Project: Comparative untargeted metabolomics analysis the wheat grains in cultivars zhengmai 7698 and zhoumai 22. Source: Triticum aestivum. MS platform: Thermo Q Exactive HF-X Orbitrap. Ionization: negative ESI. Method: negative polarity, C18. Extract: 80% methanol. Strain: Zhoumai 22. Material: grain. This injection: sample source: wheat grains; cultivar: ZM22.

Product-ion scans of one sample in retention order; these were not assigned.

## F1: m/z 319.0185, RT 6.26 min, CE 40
92.9946:13 116.9947:29 166.9925:12 182.9869:13 190.9927:16 202.9923:20 204.9890:20 213.8464:30 218.9868:18 230.9905:14 232.9833:26 238.9927:34 250.9975:26 254.9905:12 259.0015:35 278.9914:100 290.9862:21 298.9930:79

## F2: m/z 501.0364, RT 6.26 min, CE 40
57.0334:100 59.0126:29 99.0440:64 101.0233:32 216.1709:31 276.9886:22 290.9904:13 296.9951:24 300.9982:10 317.0025:22 337.0098:19 357.0203:12 357.2649:18 377.0293:7 401.0044:7 441.0145:7 461.0165:7 481.0291:10

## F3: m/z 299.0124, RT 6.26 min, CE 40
92.9948:9 116.9946:19 166.9919:10 182.9891:8 190.9925:24 202.9921:10 204.9888:14 210.9989:12 214.9929:10 218.9870:21 228.9923:12 232.9841:17 238.9931:44 250.9925:15 259.0017:34 278.9913:100 279.0248:13 282.9954:17

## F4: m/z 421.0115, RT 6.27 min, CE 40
213.8725:100 228.9917:24 248.9989:17 256.9872:19 264.9930:23 266.9857:28 276.9938:26 292.9893:23 297.0001:22 300.9899:41 312.9962:24 315.2530:28 321.0027:25 340.9912:69 360.9987:46 375.2795:17 380.9964:45 400.9977:62

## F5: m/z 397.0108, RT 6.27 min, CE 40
202.9948:15 233.0058:15 240.9880:35 252.9917:15 253.0138:12 268.9879:31 276.9936:16 288.9884:33 290.9854:37 297.0020:20 308.9965:17 316.9925:34 328.9906:16 329.2325:28 336.9986:47 356.9947:40 377.0006:52 397.0061:100

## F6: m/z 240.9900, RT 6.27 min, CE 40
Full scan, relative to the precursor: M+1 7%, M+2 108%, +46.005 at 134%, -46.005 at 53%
92.9946:6 104.9529:5 104.9950:5 110.9745:6 116.9962:4 142.9918:5 152.9953:7 154.9918:47 173.0036:11 180.9925:7 190.9930:6 192.9917:16 193.0102:5 200.9967:19 215.2323:8 220.9866:43 221.0060:24 240.9930:100

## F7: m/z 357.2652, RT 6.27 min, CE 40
99.0440:12 116.9946:12 154.9921:12 202.9924:14 204.9894:12 216.1360:13 240.9884:26 266.9856:48 268.9821:30 276.9875:32 288.9872:17 290.9841:13 296.9953:29 297.2446:12 313.2750:13 316.9802:76 336.9886:59 357.2653:100

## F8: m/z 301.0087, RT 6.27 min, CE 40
116.9947:43 164.9956:18 166.9921:26 185.0021:15 194.9871:28 204.9918:27 212.9992:16 214.9927:20 216.9919:25 221.0032:20 232.9871:51 233.0112:17 240.9883:100 252.9885:58 261.0016:61 272.9964:14 280.9904:55 281.0104:52

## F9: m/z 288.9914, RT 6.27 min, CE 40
92.9947:8 173.0017:8 178.9940:8 200.9967:17 202.9924:13 209.0025:14 214.9592:16 218.9873:7 221.0052:15 221.0817:34 228.9881:52 229.0111:15 238.9921:8 240.9883:54 248.9959:47 268.9878:44 269.0152:17 288.9952:100

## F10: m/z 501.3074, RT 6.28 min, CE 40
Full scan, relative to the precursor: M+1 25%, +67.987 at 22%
57.0334:100 59.0126:29 71.0126:4 99.0440:66 101.0233:33 213.1866:4 215.0185:23 276.9889:11 279.2344:4 290.9845:4 296.9964:14 317.0034:10 337.0084:10 357.0168:5 357.2651:23 461.0054:4 481.0063:4 501.3084:81

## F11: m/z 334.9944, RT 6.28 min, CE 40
178.9924:22 190.9924:16 210.9986:12 216.9893:18 218.9906:12 226.9920:23 228.9890:40 244.9831:12 247.0014:21 248.9973:11 254.9917:13 264.9946:10 266.9908:58 274.9936:33 294.9870:61 306.9883:12 314.9941:68 334.9988:100

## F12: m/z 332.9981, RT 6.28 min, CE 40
178.9920:26 206.9865:13 216.0049:17 216.9892:37 224.9962:14 226.9932:16 228.9911:18 244.9869:24 252.9926:40 264.9930:42 266.9856:37 273.0002:47 284.9970:17 292.9905:38 312.9973:56 314.2425:32 330.2363:19 333.0016:100

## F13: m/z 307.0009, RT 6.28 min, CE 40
102.9557:30 116.9946:8 140.9948:10 178.9922:13 185.1176:23 190.9940:18 216.9891:28 218.9866:21 226.9925:34 238.9928:21 240.9892:22 247.0008:44 259.0000:10 266.9904:100 267.0227:9 278.9899:10 286.9975:47 289.1812:18

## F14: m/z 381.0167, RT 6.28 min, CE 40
92.9956:15 216.9909:14 228.9921:25 252.9930:41 256.9832:19 264.9884:24 266.9857:17 272.9972:18 276.9949:15 280.9881:23 290.9918:27 292.9892:19 300.9974:57 312.9973:17 320.9957:52 340.9926:100 351.0509:24 360.9989:70

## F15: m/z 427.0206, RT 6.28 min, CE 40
112.9856:29 214.2120:29 214.2379:100 214.9957:22 252.9938:30 262.9966:27 282.9983:41 290.9911:32 303.0138:22 307.0038:24 318.9888:26 323.0146:25 326.9957:46 338.9948:26 346.9966:45 366.9988:55 386.9986:44 406.9958:84

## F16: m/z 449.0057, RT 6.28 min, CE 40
116.9957:20 199.1362:34 214.2018:32 214.2411:32 240.9924:20 264.9929:50 266.9897:17 284.9963:39 300.9946:42 302.9892:19 305.0056:27 348.9932:23 359.2802:65 368.9914:30 389.0021:33 408.9982:30 429.0047:44 449.0111:100

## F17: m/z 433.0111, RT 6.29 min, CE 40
152.9972:17 229.0114:24 240.9885:49 249.0191:14 261.0000:15 268.9884:30 276.9939:19 288.9903:47 300.9878:19 304.9910:17 308.9964:39 324.9959:14 329.0062:20 352.9940:43 372.9999:30 392.9903:34 413.0052:32 433.0110:100

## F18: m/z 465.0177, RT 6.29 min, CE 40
78.9586:26 152.9954:47 214.2479:40 214.2741:76 221.0050:19 252.9883:66 261.0183:19 268.9873:22 273.0003:31 280.9884:35 300.9939:100 320.9965:43 341.0056:36 361.0103:19 384.9960:28 405.0021:29 424.9925:41 445.0119:45

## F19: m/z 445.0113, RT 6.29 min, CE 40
215.2237:69 252.9877:32 268.9854:14 272.9986:13 276.9926:18 280.9885:21 290.9883:16 300.9934:54 318.9873:18 321.0014:22 329.2336:32 336.9965:19 341.0042:18 364.9930:26 384.9959:41 405.0027:33 425.0068:32 445.0121:100

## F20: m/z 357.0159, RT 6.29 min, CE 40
57.0335:39 85.0648:31 92.9948:21 202.9939:21 211.1700:27 213.8325:45 240.9884:39 243.1758:30 266.9863:72 268.9884:44 276.9942:53 288.9951:24 290.9854:23 296.9990:48 297.2432:30 313.2747:84 316.9909:100 336.9995:74

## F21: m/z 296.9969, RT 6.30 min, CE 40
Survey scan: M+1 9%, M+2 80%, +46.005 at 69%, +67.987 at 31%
112.9844:6 116.9945:6 132.9910:7 140.9950:9 178.9921:7 180.9898:7 188.9965:8 190.9921:13 209.0024:9 228.9886:46 236.9952:7 248.9970:21 256.9877:61 257.0116:5 268.9827:6 276.9885:55 279.2316:6 296.9963:100

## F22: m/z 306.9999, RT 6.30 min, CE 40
102.9556:36 178.9941:11 185.1177:13 190.9921:19 198.9989:11 206.9891:8 216.9888:28 218.9867:24 226.9925:38 238.9925:19 240.9893:22 247.0011:41 259.0017:10 266.9907:100 267.0225:10 278.9852:15 286.9979:47 289.1817:19

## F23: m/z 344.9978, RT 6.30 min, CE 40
190.9921:23 214.9924:15 218.9898:14 228.9887:28 238.9965:13 240.9919:15 245.0064:14 256.9881:42 264.9937:89 276.9943:26 278.9906:22 280.9817:35 284.9978:73 297.0005:13 305.0063:66 325.0018:75 327.2178:18 345.0006:100

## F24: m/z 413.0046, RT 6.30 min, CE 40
141.0661:27 213.9626:48 240.9885:26 264.9943:16 268.9880:13 271.1448:18 276.9938:12 288.9957:19 300.9805:12 306.9878:12 309.0018:13 312.9965:17 324.9962:13 332.9969:25 352.9939:44 373.0005:35 393.0017:37 412.9989:100

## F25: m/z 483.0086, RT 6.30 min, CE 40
216.9477:100 240.9921:36 252.9932:34 258.9989:57 279.0092:41 290.9907:79 299.0151:38 300.9936:33 318.9854:64 319.0220:38 338.9916:35 339.0273:34 358.9983:40 379.0022:33 423.0017:36 443.0084:34 463.0137:46 483.0154:100

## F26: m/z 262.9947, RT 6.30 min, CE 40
116.9947:12 128.9948:15 132.9911:8 156.9898:13 166.9920:24 176.9960:10 178.9922:18 194.9873:45 202.9925:62 203.0115:8 214.9925:40 219.1751:38 222.9827:17 223.0015:82 235.0015:7 242.9901:94 243.0147:43 262.9969:100

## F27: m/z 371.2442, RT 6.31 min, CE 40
57.0335:4 83.0491:5 92.9947:4 213.1854:5 214.9916:5 216.9892:6 227.1648:18 239.1654:5 264.9879:5 266.9842:6 290.9919:12 302.9843:8 310.9931:9 311.2229:8 327.2558:4 330.9899:9 350.9961:12 371.2442:100

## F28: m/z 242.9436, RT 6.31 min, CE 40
92.9946:10 118.9652:15 128.9948:7 146.9603:76 166.9921:8 174.9554:100 175.1120:5 181.1592:58 182.1625:12 194.9872:14 202.9924:23 203.0122:5 214.2010:11 222.9809:8 222.9991:21 224.1653:14 225.1492:78 226.1530:21

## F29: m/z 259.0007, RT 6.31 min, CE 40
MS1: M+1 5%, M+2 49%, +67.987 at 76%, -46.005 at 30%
68.9944:11 92.9947:16 102.9478:17 140.9946:14 142.9916:21 146.9377:17 154.9918:33 174.9985:20 188.9971:11 190.9923:72 192.9887:100 199.0019:14 211.0011:22 215.9871:14 218.9867:58 219.0082:12 230.9855:63 238.9929:90

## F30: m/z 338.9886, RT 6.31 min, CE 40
92.9947:26 116.9949:18 182.9892:15 202.9925:28 230.9862:23 232.9832:16 238.9918:23 248.9968:15 250.9924:39 252.9938:17 254.9900:22 259.0031:24 271.0025:17 278.9915:100 290.9911:53 298.9987:98 318.9933:62 324.0651:15

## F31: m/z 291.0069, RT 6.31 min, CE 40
92.9948:19 108.9907:14 116.9960:14 154.9916:47 164.9976:16 166.9940:13 186.9985:24 202.9924:66 204.9892:87 207.0081:13 214.9957:13 222.9996:55 230.9904:43 240.9886:47 242.9897:25 250.9935:100 270.9834:46 271.0079:74

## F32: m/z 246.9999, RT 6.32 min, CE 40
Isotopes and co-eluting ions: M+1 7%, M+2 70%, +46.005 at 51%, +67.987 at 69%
110.9746:3 128.9947:4 130.9916:11 132.9899:4 140.9946:14 156.9899:3 174.9982:4 176.9963:6 178.9919:43 179.0699:3 180.9890:5 197.0023:2 198.9985:26 206.9870:34 207.0062:4 216.1003:5 226.9930:53 247.0002:100

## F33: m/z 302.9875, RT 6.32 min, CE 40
92.9945:16 108.9905:9 116.9946:13 146.9868:10 154.9920:13 166.9919:23 178.9923:14 198.9978:11 214.9920:34 216.9892:100 223.0009:11 234.9997:26 236.9981:9 242.9903:27 254.9896:40 262.9974:49 282.9854:100 283.0157:28

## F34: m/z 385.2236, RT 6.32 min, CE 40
112.9846:100 180.9727:15 215.9696:5 240.9882:8 248.9608:15 249.1112:9 260.9957:5 267.1969:38 275.1658:5 276.9875:7 278.9850:9 281.0049:5 293.1761:24 304.9875:5 324.9886:10 344.9848:8 364.9816:12 385.2229:50

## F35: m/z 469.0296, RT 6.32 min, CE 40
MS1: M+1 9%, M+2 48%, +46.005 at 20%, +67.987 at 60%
112.9856:19 214.9352:67 214.9616:29 228.9920:20 264.9890:100 266.9897:18 278.9912:28 284.9958:93 302.9910:16 305.0023:81 316.9868:19 325.0081:60 345.0174:38 368.9927:22 389.0030:33 409.0072:31 429.0056:29 449.0132:36

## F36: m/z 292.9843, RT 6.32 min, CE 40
92.9947:43 130.9917:14 140.9949:13 166.9918:12 178.9918:30 185.0022:15 202.9921:13 204.9918:19 205.0103:13 212.9963:15 216.9890:24 232.9866:14 233.0070:24 242.9851:32 244.9876:32 252.9934:100 264.9935:15 272.9972:92

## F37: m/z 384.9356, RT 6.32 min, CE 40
112.9846:100 180.9724:15 216.0546:9 228.9882:4 240.9884:9 248.9605:15 249.1108:12 267.1969:32 276.9887:7 278.9850:9 293.1763:22 296.9964:5 304.9901:6 316.9912:4 317.0979:5 324.9979:12 344.9925:11 364.9940:13

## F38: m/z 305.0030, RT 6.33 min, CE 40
68.9946:9 146.9603:21 154.9938:7 174.9552:32 178.9920:39 190.9927:7 194.9866:9 197.0020:9 214.9921:15 216.9888:61 224.9971:14 228.9892:13 236.9992:9 237.1110:18 244.9874:52 256.9879:17 264.9940:100 284.9966:63

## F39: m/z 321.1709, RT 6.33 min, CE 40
92.9946:22 95.0491:28 116.9948:16 125.0961:35 151.0755:71 204.9917:21 216.9890:33 236.9951:16 240.9930:46 252.9886:60 254.9856:44 260.9971:37 265.1448:25 272.9967:23 280.9886:38 281.0140:23 300.9962:69 321.1705:100

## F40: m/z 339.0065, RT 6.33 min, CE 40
92.9956:24 116.9962:17 154.9914:16 202.9921:30 204.9884:14 222.9987:20 228.9923:13 230.9905:25 232.9829:18 238.9918:26 250.9973:37 254.9902:23 259.0019:26 271.0019:23 278.9916:100 290.9915:49 298.9987:91 318.9926:63

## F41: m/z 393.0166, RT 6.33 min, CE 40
92.9957:19 216.9923:24 240.9928:26 264.9943:60 266.9913:27 276.9945:23 285.0018:25 288.9939:18 292.9900:39 302.9923:20 304.9914:22 312.9963:61 324.9984:26 325.2009:55 332.9950:72 352.9946:100 373.0009:80 375.2707:19

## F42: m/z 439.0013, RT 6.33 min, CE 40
68.9953:13 92.9953:13 190.9948:12 216.9923:14 264.9933:19 266.9907:16 288.9939:13 302.9930:15 314.9942:16 330.9868:12 338.9955:23 350.9963:15 359.0008:22 371.2449:45 378.9955:33 399.0039:38 419.0084:40 438.9979:100

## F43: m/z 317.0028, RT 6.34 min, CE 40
112.9845:100 116.9945:3 180.9727:11 190.9917:3 223.1312:3 228.9884:9 240.9885:3 248.9963:4 249.1107:15 256.9815:11 266.9859:8 268.9804:4 276.9885:13 296.9895:13

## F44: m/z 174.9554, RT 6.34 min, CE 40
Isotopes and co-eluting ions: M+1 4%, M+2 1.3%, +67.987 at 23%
118.9651:32 146.9602:100 154.9918:3 160.9761:5 174.9554:15

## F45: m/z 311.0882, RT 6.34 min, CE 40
118.9651:3 146.9603:19 174.9554:38 175.1121:6 202.9924:6 204.9888:3 216.9885:3 222.9994:6 230.9856:3 240.9886:4 242.9431:3 243.1001:100 250.9933:11 261.1107:6 271.0021:9 290.9826:23 311.0857:21

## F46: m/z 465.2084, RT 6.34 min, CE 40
112.9845:85 152.9947:26 193.0847:24 214.9955:76 221.1179:58 233.1160:57 243.1001:100 252.9886:30 300.9897:22 320.9972:34 329.2336:95 341.0049:24 351.2150:88 384.9915:23 397.2206:93 404.9910:22 425.0042:26 444.9948:26

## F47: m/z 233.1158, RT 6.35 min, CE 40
116.9946:15 163.1114:2 164.9267:2 164.9973:4 165.1277:21 166.9918:12 173.0033:2 185.0036:4 192.9922:2 193.0086:4 204.9889:12 205.0078:2 205.1210:2 212.9990:8 213.0170:3 214.2514:6 231.1005:3 233.1156:100

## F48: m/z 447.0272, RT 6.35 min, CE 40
146.9602:47 174.9555:100 214.2095:10 214.2483:17 214.9953:10 235.0023:10 242.9438:40 243.1000:99 252.9921:10 262.9981:12 283.0015:18 290.9912:11 311.0869:52 366.9944:17 379.0748:18 386.9985:16 407.0041:15 427.0079:24

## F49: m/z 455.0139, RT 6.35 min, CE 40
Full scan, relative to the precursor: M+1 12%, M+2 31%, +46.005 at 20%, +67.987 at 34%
102.9564:12 112.9855:18 214.1964:95 240.9885:28 290.9858:100 300.9718:12 301.0113:14 310.9925:51 326.9857:34 330.9996:58 351.0058:32 354.9903:26 374.9962:27 387.2478:12 394.9938:35 415.0036:34 435.0033:46 455.0121:97

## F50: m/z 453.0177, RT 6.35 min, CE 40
112.9845:100 180.9723:21 216.0422:9 216.0688:7 240.9935:6 248.9604:36 249.1107:8 252.9948:4 268.9873:4 276.9940:5 288.9940:5 301.0020:5 324.9957:5 352.9926:7 373.0009:6 392.9896:10 413.0049:8 432.9987:12

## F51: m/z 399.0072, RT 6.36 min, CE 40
193.0847:13 234.1226:11 235.0023:11 240.9931:11 252.9931:15 264.9935:12 271.0020:12 290.9846:38 298.9994:20 318.9891:27 330.2374:26 331.2487:100 338.9952:41 352.2186:15 353.2286:28 358.9999:43 378.9925:41 399.0047:98

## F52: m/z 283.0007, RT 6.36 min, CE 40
68.9945:10 92.9946:11 116.9946:20 166.9919:28 178.9919:13 194.9894:25 202.9927:19 214.9926:41 216.9891:85 222.9833:12 223.0023:25 234.9992:25 240.0425:100 242.9911:33 243.0147:16 254.9901:27 262.9983:54 263.0272:10

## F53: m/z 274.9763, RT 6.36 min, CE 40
68.9944:12 92.9945:84 108.9896:8 130.9914:50 140.9946:13 158.9864:77 174.9815:13 178.9919:18 206.9868:23 208.9842:13 214.9218:19 214.9921:32 226.9923:27 234.9820:9 235.0030:26 254.9899:56 255.0170:16 274.9798:100

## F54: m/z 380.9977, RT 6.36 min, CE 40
178.9945:9 228.9886:11 252.9933:26 256.9873:9 264.9936:18 266.9872:13 276.9949:12 280.9889:14 290.9912:21 292.9906:14 294.9874:9 300.9970:30 312.9964:10 314.9928:10 321.0020:38 340.9930:75 360.9994:55 381.0011:100

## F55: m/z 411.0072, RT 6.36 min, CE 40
190.9946:9 214.7579:51 214.9948:11 226.9952:12 247.0018:11 262.9959:12 264.9878:21 283.0032:12 290.9924:11 301.0004:19 302.9909:35 311.0009:13 322.9969:14 330.9886:31 350.9950:46 370.9908:48 390.9991:47 411.0035:100

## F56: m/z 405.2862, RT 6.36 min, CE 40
204.9909:17 240.9890:100 252.9920:17 254.9903:25 260.9960:82 268.9862:19 276.9881:38 278.9845:41 281.0031:81 296.9957:36 301.0136:34 304.9894:36 316.9923:21 318.9865:19 324.9896:70 344.9943:74 364.9948:91 385.0034:83

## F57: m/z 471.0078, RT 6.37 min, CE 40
68.9949:12 190.9953:11 214.7484:59 214.7747:32 240.9935:19 266.9875:12 278.9896:14 300.9992:26 314.9900:13 326.9936:20 346.9995:11 350.9943:12 370.9923:11 390.9950:30 411.0017:33 430.9932:35 451.0101:35 471.0127:100

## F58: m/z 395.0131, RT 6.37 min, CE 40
102.9477:17 146.9380:23 171.1017:32 190.9280:22 190.9952:11 193.0840:33 240.9883:19 249.1113:15 268.9886:14 300.9887:13 306.9878:15 314.9935:47 326.9941:13 327.2178:100 334.9881:37 349.1997:39 354.9972:42 375.0011:49

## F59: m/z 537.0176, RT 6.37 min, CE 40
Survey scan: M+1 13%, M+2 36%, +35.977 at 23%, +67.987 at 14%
57.0337:24 59.0129:29 71.0505:20 78.9582:28 112.9853:49 146.9869:21 152.9975:25 223.0015:32 300.9868:100 302.9887:55 320.9943:26 352.9877:97 372.9976:74 393.0002:80 413.0074:48 457.0006:37 476.9904:23 517.0064:48

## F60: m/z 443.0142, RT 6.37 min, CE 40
68.9950:14 102.9568:25 112.9846:47 202.9941:13 214.2531:28 240.9901:13 276.9904:14 290.9889:15 307.1957:20 314.9926:30 342.9880:33 354.9889:14 362.9954:36 375.1782:48 382.9928:38 402.9957:43 423.0078:63 443.0121:100

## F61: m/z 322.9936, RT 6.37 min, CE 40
92.9954:9 116.9946:12 166.9919:17 178.9918:15 214.9900:22 215.0100:11 216.9889:58 232.9864:9 234.9993:23 242.9861:19 252.9885:12 254.9897:22 256.9873:9 262.9927:42 274.9975:12 282.9846:43 283.0119:35 302.9923:100

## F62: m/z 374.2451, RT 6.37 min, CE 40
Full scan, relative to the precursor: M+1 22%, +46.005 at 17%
101.0607:1 214.9825:1 215.0090:1 232.1091:5 289.1795:1 290.1885:2 300.9827:1 316.1667:1 358.2148:1 374.2451:100

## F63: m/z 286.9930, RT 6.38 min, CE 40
92.9958:3 116.9947:7 140.9948:6 154.9917:5 170.9890:5 178.9924:12 190.9926:8 198.9986:6 202.9958:4 206.9898:10 216.9890:24 218.9868:12 220.9865:3 226.9924:31 238.9970:9 247.0005:32 266.9910:100 267.0172:6

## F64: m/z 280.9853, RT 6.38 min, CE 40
116.9946:20 128.9953:8 164.9957:9 166.9922:14 190.9927:7 194.9869:11 200.9968:10 204.9891:20 212.9958:8 215.9079:13 216.9891:11 221.0037:13 232.9870:23 233.0113:7 240.9884:100 252.9931:12 260.9993:54 280.9886:66

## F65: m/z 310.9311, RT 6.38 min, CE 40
118.9653:8 134.0603:7 146.9603:53 150.0552:10 174.9554:99 197.1541:14 202.9928:11 204.9888:8 213.1854:20 222.9994:10 230.9859:9 240.9887:13 242.9441:9 243.1001:100 250.9931:23 271.0029:21 290.9913:50 292.2003:11

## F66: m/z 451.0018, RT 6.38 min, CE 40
226.9950:55 240.9926:59 246.9989:88 267.0089:78 276.9928:37 278.9908:60 287.0138:87 306.9799:74 307.0211:59 314.9900:40 326.9916:56 342.9867:50 346.9907:77 350.9988:62 370.9989:71 390.9930:100 411.0024:95 431.0051:93

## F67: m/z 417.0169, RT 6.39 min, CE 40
213.7690:100 216.9920:14 228.9924:20 240.9882:33 252.9879:31 266.9897:18 272.9972:36 288.9937:32 290.9850:52 293.0062:19 309.0001:23 316.9921:24 328.9924:28 336.9978:39 356.9941:61 370.0775:14 376.9954:80 397.0012:73

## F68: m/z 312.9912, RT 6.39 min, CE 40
57.0334:9 85.0647:12 178.9916:11 197.1542:14 213.1858:19 213.8374:6 213.8634:14 216.9886:12 228.9916:8 242.9850:9 244.9872:16 252.9877:36 253.0507:100 264.9879:16 271.0618:8 272.9986:42 292.9898:29 293.0066:20

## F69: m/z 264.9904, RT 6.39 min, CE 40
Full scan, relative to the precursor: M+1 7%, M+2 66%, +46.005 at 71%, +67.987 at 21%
96.9590:14 116.9948:4 128.9948:5 154.9940:2 166.9937:3 176.9956:6 178.9919:27 185.0039:2 194.9873:4 197.0020:6 204.9891:3 205.0108:3 214.9955:3 216.9889:50 224.9995:7 225.0186:2 244.9825:45 264.9886:100

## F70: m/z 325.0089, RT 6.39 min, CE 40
130.0864:100 131.0899:14 178.9921:7 197.1175:7 209.1185:9 214.9932:7 216.9916:11 228.9886:11 237.1501:9 244.9865:8 245.0100:7 256.9877:14 264.9880:47 276.9940:11 284.9985:32 289.1812:7 304.9898:48 307.1911:16

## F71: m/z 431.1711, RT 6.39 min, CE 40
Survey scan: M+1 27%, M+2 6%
116.9958:23 190.9948:24 226.9929:27 240.9919:35 247.0008:27 264.9929:38 278.9890:28 300.9992:23 302.9916:54 306.9847:35 314.9896:33 326.9919:35 330.9860:38 342.9908:23 350.9947:69 370.9904:62 390.9949:88 411.0027:100

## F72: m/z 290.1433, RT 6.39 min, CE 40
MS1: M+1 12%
79.9562:25 80.9640:5 106.9797:11 119.0866:1 120.0896:1 138.0221:16 215.7907:1 215.8166:4 222.1211:5 229.9941:1 241.9954:1 244.1033:4 269.9897:1 290.1436:100

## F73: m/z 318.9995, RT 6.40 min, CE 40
116.9947:41 118.9915:26 154.9916:14 166.9921:13 168.9890:13 182.9881:16 202.9928:23 204.9888:33 207.1030:15 232.9835:33 238.9923:34 250.9972:23 254.9901:16 259.0003:34 278.9914:100 279.0236:17 290.9858:29 298.9939:90

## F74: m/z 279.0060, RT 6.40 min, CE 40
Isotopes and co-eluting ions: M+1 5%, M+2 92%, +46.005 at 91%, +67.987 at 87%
92.9945:13 96.9589:10 116.9946:16 140.9966:7 152.9968:7 190.9921:49 192.9892:12 202.9923:11 210.9987:36 211.1336:12 214.9496:25 218.9868:53 228.9919:9 231.0077:29 233.1193:7 238.9929:100 250.9925:9 259.0004:87
